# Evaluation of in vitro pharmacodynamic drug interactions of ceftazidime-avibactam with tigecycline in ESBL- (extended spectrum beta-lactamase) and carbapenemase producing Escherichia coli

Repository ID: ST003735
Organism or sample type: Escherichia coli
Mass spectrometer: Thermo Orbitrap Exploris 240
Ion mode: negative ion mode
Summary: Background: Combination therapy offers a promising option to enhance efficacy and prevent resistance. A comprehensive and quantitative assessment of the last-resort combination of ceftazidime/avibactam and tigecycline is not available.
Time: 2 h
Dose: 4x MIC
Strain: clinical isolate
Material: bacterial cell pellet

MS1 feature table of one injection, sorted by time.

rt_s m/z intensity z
93 705.4702 3.5e5 -
93 79.9432 2.9e5 -
93 82.9460 2.1e5 -
93 743.4866 2.1e5 1
93 309.1744 1.8e5 -
93 235.0975 1.3e5 -
93 719.7555 1.2e5 -
93 179.8735 1.1e5 -
93 747.7991 9.2e4 -
93 186.8813 9.1e4 -
93 88.0040 8.8e4 -
93 747.2403 7.9e4 3
93 641.0906 7.3e4 -
94 665.4395 6.1e5 1
94 845.6570 5.7e5 1
94 763.5120 5.3e5 1
94 687.9800 4.1e5 1
94 184.0630 3.9e5 -
94 99.0201 3.5e5 -
94 700.9880 3.2e5 2
94 327.1637 2.8e5 -
94 215.1653 2.7e5 -
94 277.1446 2.3e5 -
94 341.1795 2.2e5 -
94 349.1327 2.1e5 -
94 205.1599 2.1e5 -
94 169.0521 1.8e5 -
94 719.2254 1.1e5 -
94 269.1396 1.8e6 1
94 200.9995 6.3e5 -
94 735.4812 4.3e5 -
94 76.4998 3.5e5 -
94 285.1346 3.3e5 -
94 671.4656 2.2e5 -
94 761.4972 2.1e5 -
94 239.9702 1.7e5 -
94 213.1498 1.6e5 -
94 713.9951 1.4e5 -
94 225.1497 1.2e5 -
94 285.2072 1.1e5 -
94 102.0561 7.8e4 -
94 241.9683 7.8e4 -
95 196.9721 9.2e5 -
95 728.5230 8.4e5 1
95 691.5120 8.3e5 -
95 206.9599 7.6e5 -
95 230.9826 6.1e5 -
95 127.8974 5.5e5 -
95 459.2060 5.0e5 -
95 79.3906 4.0e5 -
95 79.6145 3.9e5 -
95 130.0412 3.5e5 -
95 101.0245 3.5e5 -
95 76.6114 3.4e5 -
95 212.0942 3.4e5 -
95 275.1403 3.3e5 -
95 201.1498 3.3e5 -
95 273.1345 3.3e5 -
95 674.4728 3.2e5 1
95 267.0906 2.8e5 -
95 196.0630 2.7e5 -
95 185.0831 2.6e5 -
95 211.1342 2.5e5 -
95 676.4919 2.4e5 -
95 131.0364 2.4e5 -
95 712.4918 2.2e5 -
95 243.1602 2.1e5 -
95 199.9528 1.7e5 -
95 183.1391 1.5e5 -
95 740.5228 1.5e5 -
95 136.8631 1.3e5 -
95 191.0940 9.1e4 -
95 259.1551 8.3e4 -
96 130.9313 1.7e6 -
96 203.8690 1.7e6 -
96 177.0922 1.6e6 -
96 842.4945 1.6e6 -
96 173.1184 1.5e6 -
96 125.9004 1.5e6 -
96 216.8304 1.4e6 -
96 149.9449 1.4e6 -
96 205.8673 1.4e6 -
96 422.2544 1.4e6 -
96 85.0295 1.4e6 -
96 163.0402 1.3e6 -
96 103.9568 1.3e6 -
96 301.7675 1.1e6 -
96 187.1341 1.1e6 -
96 200.0932 1.0e6 -
96 125.8992 1.0e6 -
96 181.0178 9.6e5 -
96 228.1606 8.9e5 -
96 327.8102 8.6e5 -
96 634.4453 8.0e5 1
96 266.0744 7.7e5 -
96 169.0984 7.6e5 -
96 227.1290 7.4e5 -
96 216.9943 7.4e5 -
96 183.1028 7.3e5 -
96 240.8757 7.2e5 -
96 448.2699 6.2e5 -
96 157.0872 5.8e5 -
96 169.0872 5.3e5 -
96 105.9550 4.9e5 -
96 207.0123 4.8e5 -
96 251.0594 4.7e5 -
96 163.0766 4.5e5 -
96 257.1396 4.2e5 -
96 159.1028 4.1e5 -
96 356.1040 4.0e5 -
96 237.1134 3.7e5 -
96 292.8017 3.6e5 -
96 229.1446 3.3e5 -
96 241.0306 3.1e5 -
96 187.0977 3.0e5 -
96 292.8723 3.0e5 -
96 868.5107 3.0e5 -
96 203.9396 2.9e5 -
96 730.5385 2.9e5 1
96 428.2542 2.8e5 -
96 201.1133 2.7e5 -
96 213.1134 2.7e5 -
96 155.0715 2.6e5 -
96 207.8653 2.5e5 -
96 632.4297 2.5e5 -
96 215.0927 2.5e5 -
96 156.9125 2.5e5 -
96 215.1289 2.2e5 -
96 704.4862 2.2e5 -
96 211.0978 2.2e5 -
96 259.1188 2.1e5 -
96 816.4789 2.0e5 -
96 127.0766 2.0e5 -
96 227.9841 1.8e5 -
96 197.1184 1.7e5 -
96 407.7370 1.7e5 -
96 241.1083 1.6e5 -
96 243.1240 1.6e5 -
96 171.9579 1.6e5 -
96 245.1394 1.5e5 -
96 158.8711 1.4e5 -
96 197.0829 1.3e5 -
96 193.0871 1.1e5 -
96 405.6601 1.7e6 -
96 303.7656 1.6e6 -
96 245.8451 1.6e6 -
96 399.6665 1.6e6 -
96 247.8431 1.5e6 -
96 269.8896 1.2e6 -
96 271.8877 1.1e6 -
96 305.7635 8.4e5 -
96 464.2786 8.3e5 -
96 227.7938 7.3e5 -
96 180.9569 6.5e5 -
96 318.7244 5.7e5 -
96 325.1198 5.6e5 -
96 392.6990 3.7e5 -
96 394.6968 3.5e5 -
96 296.0823 2.4e5 -
96 199.0977 2.0e5 -
96 143.0715 1.6e5 -
96 208.9186 8.0e4 -
97 101.0609 1.6e6 -
97 233.0933 3.8e5 -
97 241.0834 3.6e5 -
97 424.2477 3.1e5 -
97 95.0252 8.6e4 -
98 87.0452 5.0e5 -
98 584.2725 1.4e5 1
98 153.0671 7.8e4 -
98 319.1301 8.5e4 -
99 65.0146 1.4e6 -
99 412.3186 8.0e4 -
99 166.0592 8.0e5 -
99 285.1126 1.2e5 -
99 196.0713 9.2e4 -
100 93.0347 2.0e5 -
100 183.0678 8.0e4 -
101 169.8339 8.2e5 -
101 65.0146 1.3e6 -
101 163.0403 8.9e5 -
101 109.0409 6.0e5 -
101 132.0569 3.4e5 -
101 107.0364 2.9e5 -
101 91.0554 1.7e5 -
101 163.9085 9.5e4 -
102 112.0171 3.7e5 -
102 85.9997 1.1e5 -
103 167.8369 9.6e5 -
103 134.8948 4.3e5 -
103 245.0294 3.5e5 -
103 171.8320 3.0e5 -
103 186.1137 2.7e5 1
103 133.9919 1.9e5 -
103 261.0033 1.8e5 -
103 136.8918 1.6e5 -
103 193.0233 1.3e5 -
103 199.9529 1.0e5 -
103 210.9166 8.0e4 -
103 208.9186 1.4e5 -
103 328.1689 8.6e4 -
104 145.0522 1.1e5 -
104 160.9357 9.8e4 -
104 163.0840 7.5e4 -
105 173.8293 1.4e5 -
106 180.0338 2.8e5 -
106 285.1458 1.2e5 -
106 145.0872 8.9e4 -
106 155.0019 4.9e5 -
106 136.8634 3.1e5 -
108 155.8744 3.0e5 -
108 157.8725 1.1e5 -
108 181.0178 7.4e4 -
109 134.8663 3.9e5 -
109 233.1046 1.9e5 1
110 132.8680 1.5e6 -
110 155.0019 5.0e5 -
111 136.8634 3.6e5 -
111 271.1665 1.7e5 1
112 171.0124 4.2e5 1
112 166.0512 1.0e5 -
113 132.8680 1.4e6 -
113 203.0352 1.0e6 1
113 134.8651 6.8e5 -
113 263.0442 1.7e5 1
113 267.0922 1.1e5 -
113 277.1559 7.3e4 -
113 290.0632 7.2e4 -
113 136.8633 3.6e5 -
113 156.9911 3.1e5 -
113 202.0271 1.4e5 -
113 100.9337 1.1e5 -
114 253.2175 1.1e6 1
114 214.1451 7.2e4 -
116 136.8634 3.2e5 -
116 167.8369 8.1e5 -
116 405.2362 2.9e5 1
116 208.9348 1.9e5 -
117 342.2404 6.5e5 1
117 106.0412 5.3e5 -
117 83.0252 3.5e5 -
117 171.8320 2.9e5 -
117 329.1529 1.6e5 1
118 378.2173 4.2e5 1
118 210.9319 7.3e4 -
118 241.0307 7.7e4 -
119 167.8369 7.4e5 -
119 232.9249 1.0e5 -
119 146.9661 3.3e5 -
119 180.9238 2.4e5 -
119 147.0123 1.1e5 -
119 286.9122 7.8e4 -
121 115.0402 3.9e5 -
122 167.8369 7.2e5 -
122 106.0412 6.5e5 -
122 146.9661 4.8e5 -
124 182.9217 9.2e4 -
124 61.0182 2.1e6 -
124 136.8634 2.9e5 -
124 293.0549 1.8e5 -
124 320.0738 1.6e5 1
124 60.0180 1.3e5 -
124 257.0781 8.8e4 -
127 376.1652 3.5e5 1
128 155.0019 4.7e5 -
128 60.0175 1.1e5 -
129 132.8680 1.1e6 -
129 146.9661 5.8e5 -
129 417.1998 2.7e5 1
129 390.1809 2.4e5 1
129 60.0197 1.1e5 -
129 141.0171 1.4e6 -
129 124.9916 3.5e5 -
129 61.0205 7.5e4 -
130 354.2040 2.3e5 1
132 165.0229 9.3e4 -
133 146.9661 6.1e5 -
133 155.0020 4.6e5 -
133 194.8559 8.0e4 -
133 115.0402 1.6e6 -
134 126.9531 3.9e5 -
135 115.0402 1.8e6 1
135 106.0412 9.1e5 -
135 167.8369 6.8e5 -
136 61.0182 2.0e6 -
136 73.0296 9.7e5 -
137 146.9662 6.1e5 -
137 136.8634 2.6e5 -
138 134.0474 1.5e6 -
138 106.0412 7.5e5 -
139 132.8681 1.0e6 -
139 231.9459 2.3e5 -
139 233.9438 1.4e5 -
139 135.0314 3.3e5 -
139 197.0431 2.9e5 1
139 135.0508 1.0e5 -
140 146.9662 5.6e5 -
140 131.0716 4.0e5 1
140 136.8634 2.9e5 -
140 170.0242 9.2e4 -
141 233.1047 8.1e4 -
141 83.0252 6.1e5 -
141 65.0146 4.2e5 -
141 109.0409 2.5e5 -
141 107.0365 1.9e5 -
141 145.0522 1.5e5 -
141 107.0446 1.5e5 -
141 124.0518 1.4e5 -
141 132.0570 1.4e5 -
141 130.0413 1.1e5 -
141 157.0523 1.1e5 -
141 203.9398 9.6e4 -
141 171.0680 9.5e4 -
141 60.0198 9.0e4 -
141 92.0255 8.7e4 -
141 163.0629 8.4e4 -
141 133.0522 8.4e4 -
141 120.0569 8.2e4 -
141 118.0413 7.3e4 -
142 243.1717 2.5e5 1
143 136.8634 2.6e5 -
144 435.1564 7.5e4 -
144 372.1606 8.6e4 1
145 266.0897 2.7e5 1
145 60.0174 8.8e4 -
146 302.0665 1.2e6 1
146 167.8370 4.7e5 -
146 135.0314 4.7e5 -
146 61.0182 2.1e6 -
146 326.1111 7.6e5 1
146 329.0856 5.3e5 1
146 155.0020 4.7e5 -
147 82.9543 1.9e5 -
147 179.0384 1.2e5 -
147 312.0954 1.2e5 1
148 135.0315 5.0e5 -
149 192.0530 1.1e5 -
149 60.0175 9.7e4 -
149 61.0182 2.1e6 -
149 73.0296 1.1e6 -
149 167.8369 6.0e5 -
151 374.1729 8.4e4 -
151 172.8302 7.3e4 -
152 133.9919 6.4e5 1
154 167.8369 5.5e5 -
154 169.8339 5.3e5 -
155 61.0182 2.1e6 -
155 73.0296 1.1e6 -
156 155.0020 4.5e5 -
157 194.9061 2.3e5 -
157 170.8335 1.5e5 -
158 167.8369 5.7e5 -
159 94.9951 2.1e5 -
159 168.8365 9.5e4 -
160 202.1088 1.2e5 1
161 106.0412 9.3e5 -
161 83.0252 3.9e5 -
161 65.0146 3.7e5 -
161 61.0182 2.0e6 -
161 136.8634 2.3e5 -
164 73.0296 1.1e6 -
164 136.8633 2.3e5 -
165 403.1842 6.1e5 1
166 376.1652 4.8e5 1
166 243.0624 1.7e6 1
166 340.1883 1.0e6 1
166 121.0297 9.5e5 1
167 136.8633 2.4e5 -
167 379.1015 1.9e5 1
167 217.0345 1.6e5 1
167 136.0284 1.4e5 -
167 293.0519 5.7e5 1
167 65.0146 3.6e5 -
167 232.9299 1.1e5 -
167 234.9567 8.9e4 -
168 155.0021 4.2e5 -
168 309.0259 2.7e5 1
168 171.0082 2.0e5 -
168 192.9901 1.5e5 -
168 119.9472 8.7e4 -
169 220.0090 3.7e5 -
169 73.0296 1.1e6 -
169 179.0384 1.2e5 -
169 60.0173 8.9e4 -
171 132.8680 9.4e5 -
171 314.2089 1.8e5 1
172 106.0412 5.0e5 -
172 101.0245 4.6e5 1
172 115.0038 2.2e5 -
172 377.2049 8.3e4 1
172 71.0139 1.0e5 -
174 167.8369 3.0e5 -
174 136.8633 2.2e5 -
174 110.9759 1.8e5 -
175 171.8320 1.7e5 -
176 167.8369 4.7e5 -
176 190.0373 1.8e5 -
177 106.0412 8.1e5 -
177 251.0788 1.1e5 -
177 73.0296 9.4e5 -
